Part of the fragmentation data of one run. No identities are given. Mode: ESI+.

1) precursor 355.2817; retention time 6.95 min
m=121.099;h=7 / m=137.058;h=7 / m=147.086;h=9 / m=158.104;h=8 / m=158.998;h=9 / m=173.138;h=10 / m=180.107;h=7 / m=197.133;h=7 / m=219.141;h=5 / m=244.129;h=6 / m=257.186;h=5 / m=263.235;h=6 / m=336.814;h=6 / m=355.279;h=100

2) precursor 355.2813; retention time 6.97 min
m=101.045;h=12 / m=109.090;h=8 / m=147.115;h=16 / m=158.993;h=11 / m=175.046;h=8 / m=183.101;h=6 / m=233.065;h=8 / m=234.156;h=9 / m=245.235;h=6 / m=261.178;h=6 / m=296.323;h=6 / m=313.284;h=9 / m=348.138;h=6 / m=355.283;h=100

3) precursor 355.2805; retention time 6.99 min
m=95.084;h=24 / m=101.071;h=15 / m=110.105;h=17 / m=113.098;h=26 / m=114.072;h=16 / m=151.022;h=21 / m=152.023;h=17 / m=154.110;h=17 / m=161.131;h=14 / m=176.142;h=20 / m=177.020;h=17 / m=251.215;h=18 / m=313.287;h=14 / m=355.283;h=100

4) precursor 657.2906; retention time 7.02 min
m=241.148;h=25 / m=324.096;h=20 / m=334.158;h=23 / m=551.206;h=42 / m=563.229;h=25 / m=568.251;h=19 / m=579.274;h=27 / m=581.251;h=29 / m=607.258;h=33 / m=625.271;h=20 / m=639.285;h=34 / m=640.277;h=20 / m=655.285;h=46 / m=657.292;h=100

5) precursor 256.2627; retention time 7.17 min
m=102.089;h=18 / m=116.104;h=6 / m=131.129;h=5 / m=157.105;h=5 / m=157.180;h=5 / m=158.154;h=3 / m=201.218;h=4 / m=212.231;h=2 / m=213.145;h=5 / m=256.260;h=100

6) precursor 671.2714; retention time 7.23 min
m=115.085;h=39 / m=116.068;h=25 / m=141.064;h=24 / m=297.134;h=21 / m=403.312;h=20 / m=478.200;h=20 / m=489.190;h=62 / m=520.210;h=100 / m=521.206;h=26 / m=635.255;h=18 / m=651.282;h=25 / m=653.281;h=21 / m=669.285;h=23 / m=669.583;h=22

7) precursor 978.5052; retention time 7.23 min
m=249.139;h=7 / m=259.171;h=7 / m=364.231;h=7 / m=413.217;h=7 / m=424.246;h=10 / m=425.247;h=8 / m=484.276;h=8 / m=529.349;h=6 / m=549.482;h=14 / m=577.516;h=11 / m=863.442;h=6 / m=918.471;h=9 / m=919.544;h=6 / m=978.503;h=100

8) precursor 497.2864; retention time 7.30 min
m=112.042;h=3 / m=135.118;h=3 / m=139.074;h=4 / m=167.070;h=7 / m=185.079;h=4 / m=186.075;h=2 / m=202.064;h=3 / m=254.005;h=3 / m=326.272;h=3 / m=353.171;h=3 / m=384.169;h=3 / m=435.278;h=4 / m=495.293;h=12 / m=497.289;h=100

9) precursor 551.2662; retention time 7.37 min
m=235.127;h=8 / m=286.936;h=7 / m=421.225;h=11 / m=461.239;h=8 / m=462.253;h=8 / m=463.217;h=15 / m=467.248;h=8 / m=476.219;h=8 / m=495.269;h=8 / m=523.262;h=9 / m=533.258;h=35 / m=534.254;h=10 / m=549.250;h=17 / m=551.264;h=100

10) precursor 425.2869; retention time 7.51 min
m=107.083;h=11 / m=115.079;h=9 / m=149.128;h=7 / m=155.068;h=12 / m=156.078;h=8 / m=163.072;h=7 / m=163.144;h=6 / m=177.170;h=7 / m=203.136;h=7 / m=251.146;h=7 / m=269.189;h=7 / m=361.090;h=8 / m=409.334;h=7 / m=425.286;h=100

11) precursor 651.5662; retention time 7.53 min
m=115.086;h=41 / m=337.288;h=14 / m=351.297;h=22 / m=352.284;h=11 / m=369.306;h=24 / m=490.198;h=100 / m=491.203;h=26 / m=561.245;h=15 / m=566.255;h=15 / m=605.239;h=68 / m=635.284;h=14 / m=637.259;h=13 / m=649.426;h=12 / m=651.564;h=26

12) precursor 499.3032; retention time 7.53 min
m=159.108;h=7 / m=164.104;h=7 / m=165.089;h=45 / m=177.160;h=9 / m=181.120;h=17 / m=204.078;h=8 / m=208.135;h=17 / m=208.174;h=7 / m=236.129;h=22 / m=237.128;h=7 / m=303.157;h=9 / m=325.243;h=10 / m=497.353;h=8 / m=499.305;h=100

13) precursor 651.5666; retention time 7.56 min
m=115.084;h=100 / m=333.285;h=34 / m=351.299;h=86 / m=352.288;h=58 / m=369.310;h=69 / m=397.343;h=34 / m=525.182;h=39 / m=566.263;h=75 / m=567.261;h=37 / m=581.241;h=92 / m=582.237;h=42 / m=605.238;h=43 / m=635.309;h=31 / m=651.558;h=41

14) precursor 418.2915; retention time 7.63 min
m=95.085;h=16 / m=107.086;h=12 / m=145.104;h=16 / m=163.150;h=14 / m=186.149;h=11 / m=187.084;h=13 / m=194.091;h=12 / m=211.152;h=15 / m=227.927;h=12 / m=261.116;h=15 / m=271.209;h=17 / m=306.166;h=15 / m=362.246;h=13 / m=418.289;h=100

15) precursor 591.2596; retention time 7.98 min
m=459.243;h=3 / m=460.227;h=5 / m=461.232;h=3 / m=462.244;h=4 / m=476.267;h=4 / m=477.270;h=4 / m=478.232;h=3 / m=531.228;h=12 / m=532.242;h=4 / m=533.249;h=19 / m=534.258;h=15 / m=559.228;h=4 / m=564.246;h=3 / m=591.259;h=100

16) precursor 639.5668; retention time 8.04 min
m=115.085;h=29 / m=116.072;h=6 / m=159.074;h=5 / m=333.292;h=4 / m=339.248;h=16 / m=351.298;h=14 / m=352.283;h=4 / m=369.309;h=11 / m=552.272;h=7 / m=579.261;h=7 / m=636.294;h=5 / m=637.419;h=5 / m=637.502;h=100 / m=639.561;h=11

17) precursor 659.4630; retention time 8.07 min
m=115.075;h=23 / m=117.094;h=23 / m=157.129;h=25 / m=175.132;h=29 / m=313.197;h=23 / m=331.199;h=18 / m=389.254;h=61 / m=447.288;h=62 / m=505.336;h=38 / m=563.366;h=30 / m=563.505;h=100 / m=564.377;h=22 / m=564.511;h=35 / m=621.407;h=31

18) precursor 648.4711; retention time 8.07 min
m=157.119;h=44 / m=175.137;h=38 / m=233.173;h=56 / m=351.302;h=50 / m=369.310;h=56 / m=549.484;h=60 / m=568.428;h=94 / m=569.428;h=37 / m=590.400;h=100 / m=591.392;h=56 / m=645.255;h=35 / m=646.214;h=36 / m=646.268;h=58 / m=646.433;h=35

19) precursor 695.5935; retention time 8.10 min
m=115.085;h=100 / m=163.146;h=20 / m=334.160;h=16 / m=363.293;h=17 / m=367.339;h=15 / m=399.313;h=21 / m=413.336;h=16 / m=417.334;h=20 / m=429.328;h=14 / m=692.309;h=14 / m=692.417;h=31 / m=693.425;h=28 / m=693.495;h=18 / m=695.593;h=89

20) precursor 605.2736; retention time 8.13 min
m=145.028;h=3 / m=177.053;h=15 / m=474.238;h=2 / m=487.250;h=6 / m=488.251;h=2 / m=494.271;h=1 / m=503.245;h=2 / m=532.253;h=1 / m=545.256;h=11 / m=546.261;h=8 / m=546.375;h=3 / m=547.261;h=1 / m=573.263;h=1 / m=605.277;h=100

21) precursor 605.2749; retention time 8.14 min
m=145.029;h=1 / m=177.054;h=6 / m=474.238;h=2 / m=485.237;h=1 / m=487.245;h=6 / m=488.254;h=3 / m=503.248;h=2 / m=504.254;h=1 / m=545.255;h=17 / m=546.259;h=11 / m=547.264;h=3 / m=573.252;h=1 / m=577.290;h=1 / m=605.275;h=100

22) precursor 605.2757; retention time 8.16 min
m=178.060;h=2 / m=445.237;h=2 / m=447.236;h=2 / m=461.224;h=3 / m=472.224;h=2 / m=487.251;h=13 / m=518.249;h=2 / m=545.254;h=14 / m=546.258;h=12 / m=546.384;h=3 / m=546.424;h=2 / m=547.270;h=23 / m=548.277;h=3 / m=605.277;h=100

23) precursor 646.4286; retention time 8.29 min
m=207.134;h=4 / m=216.100;h=3 / m=234.148;h=19 / m=262.142;h=10 / m=280.152;h=10 / m=362.155;h=4 / m=391.209;h=4 / m=474.278;h=9 / m=534.304;h=11 / m=535.302;h=5 / m=586.413;h=15 / m=587.410;h=7 / m=644.402;h=4 / m=646.426;h=100

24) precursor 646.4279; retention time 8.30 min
m=119.084;h=5 / m=179.105;h=6 / m=234.152;h=13 / m=235.151;h=7 / m=262.146;h=15 / m=280.158;h=26 / m=281.160;h=6 / m=391.211;h=7 / m=474.287;h=9 / m=534.306;h=12 / m=535.312;h=5 / m=586.411;h=13 / m=588.401;h=5 / m=646.431;h=100

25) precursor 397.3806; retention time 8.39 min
m=95.089;h=16 / m=105.068;h=20 / m=107.089;h=11 / m=119.085;h=14 / m=133.100;h=25 / m=135.115;h=28 / m=137.130;h=13 / m=147.114;h=100 / m=161.132;h=37 / m=175.147;h=18 / m=203.179;h=12 / m=207.219;h=12 / m=215.178;h=31 / m=243.208;h=11

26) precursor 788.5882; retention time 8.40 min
m=119.088;h=8 / m=126.092;h=11 / m=138.092;h=23 / m=184.073;h=100 / m=257.227;h=12 / m=273.221;h=14 / m=274.249;h=15 / m=275.238;h=11 / m=282.281;h=12 / m=290.248;h=20 / m=300.292;h=26 / m=308.262;h=16 / m=464.382;h=8 / m=574.522;h=8

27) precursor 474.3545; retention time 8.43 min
m=100.109;h=2 / m=109.102;h=3 / m=115.069;h=3 / m=143.081;h=3 / m=159.082;h=3 / m=197.103;h=2 / m=208.139;h=3 / m=230.074;h=2 / m=250.109;h=6 / m=251.104;h=2 / m=301.156;h=3 / m=362.231;h=27 / m=363.238;h=8 / m=474.356;h=100

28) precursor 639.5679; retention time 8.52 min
m=115.086;h=69 / m=116.068;h=34 / m=237.222;h=22 / m=251.233;h=29 / m=317.186;h=31 / m=351.299;h=34 / m=352.290;h=22 / m=365.319;h=44 / m=369.309;h=34 / m=370.304;h=20 / m=391.264;h=20 / m=477.321;h=100 / m=478.318;h=23 / m=639.565;h=28

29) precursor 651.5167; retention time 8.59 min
m=115.085;h=18 / m=159.075;h=6 / m=335.254;h=13 / m=339.247;h=20 / m=340.254;h=8 / m=351.302;h=15 / m=352.288;h=9 / m=369.308;h=7 / m=397.344;h=6 / m=426.199;h=6 / m=538.320;h=8 / m=539.344;h=6 / m=649.434;h=6 / m=651.516;h=100

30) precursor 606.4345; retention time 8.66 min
m=258.151;h=7 / m=262.140;h=7 / m=276.157;h=37 / m=280.148;h=7 / m=304.151;h=15 / m=322.161;h=100 / m=323.167;h=17 / m=364.239;h=7 / m=434.288;h=17 / m=435.291;h=14 / m=546.410;h=11 / m=547.269;h=29 / m=548.274;h=13 / m=606.429;h=50

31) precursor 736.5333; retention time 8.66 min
m=95.078;h=2 / m=121.087;h=2 / m=184.077;h=3 / m=253.249;h=2 / m=302.184;h=2 / m=563.510;h=3 / m=575.263;h=3 / m=576.271;h=2 / m=591.527;h=3 / m=592.535;h=10 / m=593.540;h=4 / m=597.515;h=2 / m=700.867;h=2 / m=736.534;h=100

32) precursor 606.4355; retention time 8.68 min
m=192.063;h=7 / m=217.129;h=5 / m=259.150;h=11 / m=276.158;h=24 / m=304.152;h=19 / m=305.171;h=6 / m=322.161;h=100 / m=323.168;h=26 / m=388.294;h=5 / m=434.289;h=21 / m=531.233;h=6 / m=546.413;h=9 / m=547.267;h=28 / m=548.279;h=13

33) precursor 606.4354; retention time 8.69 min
m=151.041;h=34 / m=217.130;h=19 / m=258.144;h=17 / m=275.203;h=16 / m=276.152;h=61 / m=304.157;h=35 / m=322.156;h=53 / m=323.171;h=30 / m=434.288;h=42 / m=459.224;h=24 / m=503.221;h=16 / m=547.269;h=100 / m=548.261;h=24 / m=606.439;h=22

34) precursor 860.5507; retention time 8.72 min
m=332.181;h=5 / m=332.198;h=5 / m=360.178;h=12 / m=378.187;h=8 / m=379.194;h=4 / m=429.380;h=5 / m=434.263;h=4 / m=688.414;h=4 / m=740.532;h=6 / m=798.544;h=4 / m=800.523;h=14 / m=801.525;h=6 / m=858.544;h=9 / m=860.555;h=100

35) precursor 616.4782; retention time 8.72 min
m=125.080;h=47 / m=165.096;h=61 / m=172.022;h=47 / m=173.123;h=73 / m=194.059;h=44 / m=213.075;h=70 / m=267.133;h=49 / m=293.123;h=50 / m=310.348;h=48 / m=345.207;h=64 / m=408.347;h=51 / m=601.418;h=67 / m=614.516;h=48 / m=616.470;h=100

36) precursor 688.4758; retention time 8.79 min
m=223.092;h=4 / m=251.087;h=6 / m=262.140;h=6 / m=290.136;h=5 / m=308.146;h=10 / m=309.153;h=8 / m=516.326;h=8 / m=572.381;h=4 / m=576.348;h=7 / m=626.442;h=4 / m=628.452;h=23 / m=629.453;h=11 / m=686.458;h=9 / m=688.473;h=100

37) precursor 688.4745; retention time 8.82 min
m=244.127;h=5 / m=251.089;h=5 / m=280.152;h=3 / m=290.134;h=5 / m=308.150;h=10 / m=309.150;h=3 / m=516.325;h=11 / m=517.332;h=5 / m=572.400;h=3 / m=576.348;h=5 / m=628.450;h=19 / m=629.459;h=7 / m=686.457;h=10 / m=688.474;h=100

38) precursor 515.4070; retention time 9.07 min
m=105.033;h=15 / m=105.068;h=16 / m=111.090;h=17 / m=133.111;h=16 / m=147.045;h=24 / m=149.100;h=16 / m=193.118;h=100 / m=233.111;h=16 / m=237.104;h=21 / m=246.113;h=13 / m=409.358;h=15 / m=448.321;h=13 / m=497.381;h=15 / m=513.325;h=15

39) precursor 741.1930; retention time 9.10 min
m=135.116;h=11 / m=149.045;h=25 / m=195.000;h=10 / m=221.087;h=9 / m=262.248;h=18 / m=276.270;h=12 / m=281.050;h=24 / m=299.059;h=35 / m=341.020;h=9 / m=344.977;h=9 / m=355.071;h=9 / m=430.089;h=11 / m=603.535;h=100 / m=604.536;h=18

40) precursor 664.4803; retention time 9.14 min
m=115.086;h=50 / m=237.221;h=14 / m=351.304;h=41 / m=352.297;h=22 / m=369.312;h=29 / m=383.323;h=20 / m=387.329;h=22 / m=411.363;h=21 / m=440.221;h=21 / m=552.362;h=49 / m=563.513;h=25 / m=564.502;h=15 / m=662.488;h=23 / m=664.474;h=100

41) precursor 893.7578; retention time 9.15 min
m=163.110;h=9 / m=165.089;h=19 / m=177.090;h=4 / m=205.120;h=8 / m=219.138;h=5 / m=289.209;h=5 / m=429.372;h=100 / m=430.372;h=31 / m=431.369;h=10

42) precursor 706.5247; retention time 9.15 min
m=177.086;h=9 / m=260.130;h=10 / m=265.182;h=7 / m=306.131;h=22 / m=370.148;h=12 / m=436.276;h=10 / m=438.284;h=14 / m=482.271;h=28 / m=483.276;h=10 / m=563.509;h=33 / m=564.509;h=18 / m=594.402;h=50 / m=595.407;h=27 / m=706.533;h=100

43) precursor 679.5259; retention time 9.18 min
m=177.087;h=21 / m=279.131;h=49 / m=335.193;h=58 / m=353.210;h=47 / m=391.256;h=100 / m=392.259;h=44 / m=409.274;h=31 / m=437.337;h=18 / m=465.332;h=100 / m=466.334;h=25 / m=483.345;h=19 / m=521.395;h=40 / m=595.469;h=36 / m=679.518;h=46

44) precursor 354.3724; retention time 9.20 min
m=97.100;h=12 / m=116.108;h=9 / m=159.158;h=10 / m=172.165;h=7 / m=185.046;h=6 / m=186.177;h=8 / m=253.176;h=5 / m=256.268;h=4 / m=301.671;h=9 / m=312.322;h=4 / m=354.372;h=100

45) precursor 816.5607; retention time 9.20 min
m=184.076;h=16 / m=283.117;h=9 / m=293.173;h=8 / m=316.156;h=7 / m=323.109;h=7 / m=362.160;h=6 / m=537.290;h=5 / m=644.425;h=11 / m=704.438;h=9 / m=756.537;h=28 / m=757.538;h=7 / m=814.542;h=22 / m=815.044;h=13 / m=816.563;h=100

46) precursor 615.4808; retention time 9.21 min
m=169.048;h=9 / m=177.087;h=100 / m=178.096;h=9 / m=193.118;h=48 / m=194.121;h=4 / m=195.065;h=11 / m=209.149;h=5 / m=223.059;h=15 / m=241.069;h=8 / m=309.201;h=14 / m=337.231;h=30 / m=469.345;h=10 / m=470.349;h=5

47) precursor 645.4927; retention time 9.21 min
m=177.087;h=100 / m=190.123;h=9 / m=193.121;h=18 / m=194.120;h=7 / m=265.178;h=17 / m=309.207;h=11 / m=322.169;h=7 / m=337.236;h=19 / m=350.163;h=7 / m=378.226;h=11 / m=411.364;h=10 / m=469.350;h=7 / m=549.476;h=7 / m=643.523;h=18

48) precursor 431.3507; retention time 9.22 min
m=137.057;h=22 / m=151.074;h=45 / m=165.057;h=28 / m=165.090;h=40 / m=167.070;h=100 / m=168.072;h=18 / m=177.094;h=19 / m=179.104;h=16 / m=189.089;h=24 / m=193.087;h=20 / m=203.102;h=16 / m=205.116;h=12 / m=207.100;h=21 / m=221.119;h=14

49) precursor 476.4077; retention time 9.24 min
m=109.104;h=13 / m=151.073;h=46 / m=165.054;h=16 / m=165.090;h=27 / m=167.071;h=100 / m=179.106;h=13 / m=193.087;h=34 / m=203.103;h=16 / m=207.099;h=29 / m=208.096;h=18 / m=218.134;h=13 / m=231.137;h=15 / m=235.133;h=29 / m=431.353;h=46

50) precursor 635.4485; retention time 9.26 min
m=97.064;h=7 / m=253.084;h=11 / m=269.246;h=6 / m=281.073;h=7 / m=391.271;h=6 / m=409.191;h=5 / m=465.234;h=6 / m=521.302;h=33 / m=522.307;h=21 / m=523.317;h=11 / m=523.380;h=6 / m=577.362;h=11 / m=633.430;h=100 / m=635.447;h=93

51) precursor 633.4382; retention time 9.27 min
m=97.102;h=7 / m=121.042;h=9 / m=172.095;h=10 / m=293.174;h=7 / m=300.132;h=6 / m=353.212;h=6 / m=363.268;h=7 / m=409.180;h=6 / m=521.304;h=27 / m=522.321;h=6 / m=577.384;h=6 / m=578.383;h=8 / m=631.494;h=14 / m=633.433;h=100

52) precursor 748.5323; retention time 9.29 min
m=165.161;h=7 / m=184.072;h=100 / m=185.074;h=11 / m=195.003;h=10 / m=228.083;h=7 / m=603.515;h=7 / m=604.536;h=18 / m=605.536;h=12 / m=636.408;h=6 / m=666.526;h=7 / m=688.461;h=8 / m=688.505;h=14 / m=689.515;h=11 / m=748.529;h=52

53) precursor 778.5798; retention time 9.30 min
m=119.085;h=1 / m=159.118;h=1 / m=165.091;h=1 / m=184.071;h=3 / m=279.136;h=1 / m=279.270;h=1 / m=335.245;h=1 / m=335.265;h=1 / m=456.277;h=1 / m=598.523;h=1 / m=599.518;h=1 / m=775.525;h=1 / m=776.541;h=1 / m=778.582;h=100

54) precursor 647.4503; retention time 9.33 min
m=116.074;h=39 / m=139.072;h=36 / m=167.108;h=45 / m=193.055;h=73 / m=211.065;h=81 / m=225.222;h=55 / m=229.071;h=78 / m=245.115;h=42 / m=294.137;h=100 / m=295.141;h=44 / m=334.137;h=36 / m=535.334;h=62 / m=587.422;h=38 / m=644.612;h=51

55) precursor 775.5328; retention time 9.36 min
m=97.026;h=3 / m=125.136;h=4 / m=184.071;h=38 / m=307.306;h=3 / m=314.277;h=3 / m=319.218;h=3 / m=423.190;h=4 / m=487.388;h=3 / m=519.291;h=14 / m=631.557;h=4 / m=632.572;h=3 / m=633.563;h=4 / m=773.580;h=4 / m=775.533;h=100

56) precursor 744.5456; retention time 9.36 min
m=97.073;h=8 / m=149.135;h=16 / m=184.072;h=100 / m=294.269;h=12 / m=322.307;h=8 / m=391.276;h=7 / m=599.507;h=13 / m=600.506;h=7 / m=603.530;h=75 / m=604.535;h=40 / m=605.554;h=12 / m=630.404;h=8 / m=632.402;h=21 / m=744.540;h=56

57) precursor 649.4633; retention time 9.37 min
m=115.080;h=24 / m=167.067;h=33 / m=193.046;h=16 / m=195.062;h=27 / m=211.055;h=29 / m=213.080;h=61 / m=214.075;h=31 / m=294.136;h=35 / m=352.293;h=22 / m=477.330;h=21 / m=535.332;h=27 / m=537.343;h=91 / m=538.339;h=21 / m=647.464;h=100

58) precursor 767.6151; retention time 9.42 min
m=132.099;h=12 / m=164.008;h=15 / m=198.971;h=16 / m=244.127;h=9 / m=250.139;h=10 / m=262.195;h=9 / m=290.133;h=24 / m=308.146;h=100 / m=309.150;h=25 / m=507.235;h=10 / m=585.478;h=10 / m=603.523;h=13 / m=605.535;h=9 / m=666.523;h=16

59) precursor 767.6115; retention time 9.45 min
m=120.969;h=15 / m=172.070;h=14 / m=211.055;h=14 / m=244.133;h=14 / m=262.137;h=26 / m=269.105;h=15 / m=277.112;h=13 / m=290.146;h=26 / m=308.149;h=100 / m=309.156;h=21 / m=326.164;h=15 / m=551.519;h=12 / m=626.538;h=14 / m=723.519;h=14

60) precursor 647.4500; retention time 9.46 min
m=193.048;h=10 / m=211.060;h=48 / m=213.072;h=12 / m=363.177;h=19 / m=364.179;h=15 / m=423.203;h=13 / m=475.299;h=33 / m=535.323;h=49 / m=536.327;h=10 / m=537.343;h=13 / m=549.486;h=11 / m=588.424;h=17 / m=589.433;h=10 / m=647.452;h=100

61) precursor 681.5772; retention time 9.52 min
m=115.087;h=22 / m=165.166;h=22 / m=192.139;h=24 / m=220.096;h=27 / m=262.104;h=81 / m=263.115;h=24 / m=264.119;h=100 / m=280.108;h=25 / m=282.128;h=32 / m=385.311;h=24 / m=563.502;h=32 / m=585.474;h=24 / m=586.501;h=23 / m=681.571;h=24

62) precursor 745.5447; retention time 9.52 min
m=184.072;h=100 / m=195.004;h=75 / m=308.145;h=15 / m=570.374;h=17 / m=572.391;h=12 / m=600.510;h=45 / m=601.509;h=15 / m=603.536;h=72 / m=604.541;h=28 / m=632.411;h=22 / m=684.521;h=11 / m=742.524;h=19 / m=743.539;h=26 / m=745.545;h=61

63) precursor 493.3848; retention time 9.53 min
m=269.133;h=31 / m=270.146;h=5 / m=316.797;h=7 / m=381.261;h=100 / m=382.263;h=16 / m=493.385;h=83

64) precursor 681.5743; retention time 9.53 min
m=115.084;h=30 / m=137.069;h=14 / m=144.077;h=15 / m=163.109;h=18 / m=234.118;h=24 / m=262.107;h=36 / m=264.125;h=100 / m=280.119;h=15 / m=345.245;h=15 / m=366.311;h=20 / m=456.349;h=14 / m=563.496;h=34 / m=679.482;h=17 / m=679.593;h=29

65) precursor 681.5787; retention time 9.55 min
m=97.093;h=17 / m=115.086;h=29 / m=116.073;h=35 / m=190.120;h=32 / m=192.142;h=21 / m=218.112;h=20 / m=220.094;h=18 / m=250.129;h=17 / m=264.121;h=100 / m=366.299;h=21 / m=377.314;h=25 / m=563.492;h=28 / m=585.489;h=28 / m=586.491;h=18

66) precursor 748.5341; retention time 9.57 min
m=182.077;h=14 / m=184.073;h=100 / m=185.076;h=17 / m=195.001;h=47 / m=228.084;h=18 / m=340.214;h=13 / m=554.395;h=20 / m=577.382;h=25 / m=603.529;h=23 / m=666.524;h=27 / m=688.507;h=56 / m=689.511;h=36 / m=745.538;h=17 / m=748.532;h=59

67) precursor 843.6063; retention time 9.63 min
m=217.104;h=15 / m=278.158;h=5 / m=497.337;h=7 / m=518.286;h=5 / m=603.540;h=6 / m=649.486;h=8 / m=731.458;h=7 / m=761.638;h=7 / m=763.644;h=5 / m=783.582;h=12 / m=784.577;h=7 / m=785.571;h=8 / m=840.583;h=5 / m=843.614;h=100

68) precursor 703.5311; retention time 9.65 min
m=139.085;h=5 / m=177.088;h=100 / m=193.119;h=25 / m=265.175;h=27 / m=279.270;h=5 / m=337.233;h=45 / m=338.238;h=7 / m=353.267;h=6 / m=425.327;h=23 / m=563.503;h=14 / m=564.512;h=6 / m=594.396;h=6 / m=603.530;h=44 / m=604.534;h=20

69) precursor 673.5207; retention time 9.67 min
m=177.087;h=100 / m=178.090;h=11 / m=193.118;h=31 / m=265.176;h=19 / m=266.179;h=6 / m=337.235;h=45 / m=338.241;h=8 / m=497.378;h=8 / m=577.521;h=7

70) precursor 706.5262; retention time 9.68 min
m=177.090;h=49 / m=239.241;h=13 / m=246.233;h=13 / m=265.170;h=17 / m=337.236;h=32 / m=338.232;h=13 / m=382.211;h=19 / m=443.268;h=16 / m=475.317;h=13 / m=551.421;h=14 / m=564.505;h=12 / m=594.391;h=23 / m=611.482;h=14 / m=706.520;h=100

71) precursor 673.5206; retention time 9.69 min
m=177.086;h=100 / m=178.088;h=11 / m=193.120;h=28 / m=265.176;h=31 / m=266.176;h=10 / m=337.231;h=41 / m=338.233;h=7 / m=353.266;h=7 / m=409.287;h=5 / m=425.325;h=8 / m=497.377;h=15 / m=577.515;h=7 / m=671.501;h=5

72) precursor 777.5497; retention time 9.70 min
m=184.073;h=20 / m=302.208;h=2 / m=313.273;h=2 / m=321.276;h=2 / m=497.311;h=7 / m=498.309;h=4 / m=521.221;h=2 / m=521.310;h=12 / m=522.306;h=3 / m=575.487;h=2 / m=577.459;h=2 / m=591.562;h=2 / m=639.549;h=2 / m=777.552;h=100

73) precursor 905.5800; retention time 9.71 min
m=567.261;h=33 / m=568.264;h=12 / m=575.262;h=8 / m=593.277;h=14 / m=626.229;h=11 / m=626.275;h=36 / m=627.281;h=77 / m=628.286;h=23 / m=901.553;h=11 / m=902.075;h=20 / m=902.567;h=18 / m=902.624;h=18 / m=903.637;h=19 / m=905.582;h=100

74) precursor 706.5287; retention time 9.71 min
m=204.069;h=9 / m=344.185;h=10 / m=400.257;h=12 / m=418.257;h=13 / m=482.250;h=13 / m=563.503;h=19 / m=589.576;h=8 / m=594.410;h=27 / m=605.528;h=12 / m=606.472;h=10 / m=611.501;h=11 / m=637.481;h=10 / m=703.546;h=10 / m=706.523;h=100

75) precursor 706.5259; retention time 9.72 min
m=115.085;h=12 / m=288.129;h=11 / m=367.240;h=13 / m=408.225;h=13 / m=418.367;h=15 / m=438.285;h=19 / m=474.323;h=14 / m=482.277;h=19 / m=492.326;h=15 / m=548.392;h=17 / m=563.511;h=20 / m=594.405;h=29 / m=611.501;h=13 / m=706.528;h=100

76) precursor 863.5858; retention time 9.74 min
m=229.083;h=10 / m=265.105;h=8 / m=274.044;h=13 / m=283.117;h=10 / m=293.102;h=15 / m=309.105;h=9 / m=311.112;h=30 / m=424.243;h=10 / m=635.466;h=14 / m=801.554;h=10 / m=803.557;h=13 / m=860.636;h=11 / m=861.585;h=20 / m=863.595;h=100

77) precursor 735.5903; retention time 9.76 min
m=192.078;h=12 / m=279.139;h=30 / m=381.280;h=16 / m=391.261;h=100 / m=392.259;h=35 / m=409.268;h=25 / m=410.279;h=12 / m=521.399;h=56 / m=539.399;h=13 / m=591.539;h=12 / m=592.544;h=13 / m=651.522;h=16 / m=652.534;h=13 / m=735.583;h=19

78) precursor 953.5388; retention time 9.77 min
m=149.061;h=13 / m=163.115;h=14 / m=379.166;h=13 / m=415.173;h=29 / m=563.236;h=100 / m=564.241;h=45 / m=619.297;h=59 / m=620.283;h=11 / m=675.350;h=26 / m=676.319;h=19 / m=676.364;h=13 / m=729.306;h=16 / m=731.434;h=18 / m=732.408;h=24

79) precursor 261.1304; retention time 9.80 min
m=145.081;h=12 / m=147.067;h=5 / m=173.074;h=9 / m=177.087;h=8 / m=183.067;h=10 / m=184.095;h=23 / m=190.079;h=7 / m=192.134;h=9 / m=203.868;h=10 / m=219.087;h=8 / m=261.130;h=100

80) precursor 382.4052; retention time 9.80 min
m=97.099;h=10 / m=131.041;h=8 / m=155.081;h=7 / m=161.134;h=7 / m=175.145;h=7 / m=186.187;h=7 / m=225.043;h=4 / m=287.272;h=9 / m=298.307;h=8 / m=299.324;h=4 / m=303.301;h=7 / m=312.318;h=5 / m=338.242;h=8 / m=382.401;h=100

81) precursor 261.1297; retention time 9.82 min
m=101.112;h=3 / m=126.965;h=9 / m=167.073;h=5 / m=183.930;h=4 / m=184.096;h=8 / m=261.127;h=100

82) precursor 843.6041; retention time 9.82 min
m=163.114;h=15 / m=213.090;h=8 / m=217.101;h=11 / m=267.120;h=9 / m=487.782;h=10 / m=563.233;h=32 / m=564.232;h=20 / m=619.282;h=20 / m=620.304;h=9 / m=621.301;h=12 / m=675.373;h=12 / m=731.485;h=9 / m=783.594;h=8 / m=843.603;h=100

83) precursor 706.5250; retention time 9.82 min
m=95.086;h=16 / m=128.038;h=16 / m=135.115;h=14 / m=216.142;h=13 / m=411.319;h=16 / m=482.276;h=25 / m=562.911;h=19 / m=563.526;h=14 / m=593.236;h=15 / m=594.399;h=81 / m=595.396;h=27 / m=605.582;h=13 / m=704.479;h=14 / m=706.522;h=100

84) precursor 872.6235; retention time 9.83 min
m=270.200;h=5 / m=274.056;h=4 / m=314.147;h=4 / m=604.495;h=4 / m=757.014;h=4 / m=758.539;h=4 / m=760.532;h=4 / m=761.523;h=4 / m=803.583;h=6 / m=812.609;h=11 / m=813.617;h=8 / m=826.060;h=4 / m=870.617;h=18 / m=872.624;h=100

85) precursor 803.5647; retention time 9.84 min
m=179.113;h=6 / m=261.190;h=7 / m=267.081;h=8 / m=268.082;h=8 / m=321.143;h=9 / m=363.262;h=6 / m=519.290;h=16 / m=520.303;h=15 / m=525.344;h=15 / m=575.482;h=7 / m=619.474;h=10 / m=743.474;h=7 / m=800.551;h=6 / m=803.557;h=100

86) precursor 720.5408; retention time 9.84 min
m=165.163;h=19 / m=195.003;h=11 / m=233.233;h=12 / m=346.279;h=10 / m=392.288;h=33 / m=436.280;h=17 / m=452.301;h=49 / m=453.314;h=13 / m=548.416;h=11 / m=603.545;h=29 / m=608.417;h=56 / m=609.419;h=27 / m=625.510;h=29 / m=720.539;h=100

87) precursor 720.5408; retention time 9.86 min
m=278.139;h=23 / m=324.150;h=12 / m=325.146;h=8 / m=436.270;h=14 / m=454.289;h=9 / m=496.288;h=32 / m=548.388;h=12 / m=564.445;h=7 / m=603.538;h=12 / m=608.419;h=55 / m=609.423;h=14 / m=610.418;h=7 / m=625.503;h=9 / m=720.538;h=100

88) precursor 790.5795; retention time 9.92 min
m=183.181;h=5 / m=401.248;h=4 / m=436.267;h=6 / m=548.409;h=5 / m=567.315;h=4 / m=575.506;h=7 / m=576.504;h=6 / m=617.506;h=4 / m=677.433;h=4 / m=678.446;h=10 / m=786.587;h=5 / m=787.585;h=4 / m=788.602;h=6 / m=790.580;h=100

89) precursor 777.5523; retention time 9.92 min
m=184.073;h=100 / m=265.073;h=9 / m=267.083;h=14 / m=279.103;h=9 / m=285.100;h=14 / m=335.137;h=8 / m=363.262;h=11 / m=512.361;h=15 / m=571.975;h=9 / m=716.501;h=9 / m=717.554;h=9 / m=774.599;h=12 / m=775.531;h=18 / m=777.554;h=55

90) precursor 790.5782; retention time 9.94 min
m=109.034;h=3 / m=184.072;h=5 / m=305.146;h=5 / m=511.286;h=4 / m=548.380;h=8 / m=674.472;h=6 / m=677.417;h=4 / m=678.454;h=12 / m=679.440;h=5 / m=731.548;h=7 / m=786.574;h=10 / m=787.582;h=14 / m=788.584;h=14 / m=790.579;h=100

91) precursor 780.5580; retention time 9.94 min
m=151.077;h=5 / m=164.010;h=5 / m=184.072;h=100 / m=185.075;h=11 / m=459.285;h=4 / m=665.434;h=8 / m=733.577;h=5 / m=776.540;h=5 / m=777.560;h=19 / m=778.499;h=7 / m=778.566;h=6 / m=780.555;h=10

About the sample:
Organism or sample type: Trachymyrmex septentrionalis fungus garden
Acquired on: maXis
Preparation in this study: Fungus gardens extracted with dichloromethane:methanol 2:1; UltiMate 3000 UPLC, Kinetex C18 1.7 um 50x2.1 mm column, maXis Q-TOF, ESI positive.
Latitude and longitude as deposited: 34.92 N, 79.35 W
Material: fungus garden
Extract: dichloromethane-methanol 2:1
Method: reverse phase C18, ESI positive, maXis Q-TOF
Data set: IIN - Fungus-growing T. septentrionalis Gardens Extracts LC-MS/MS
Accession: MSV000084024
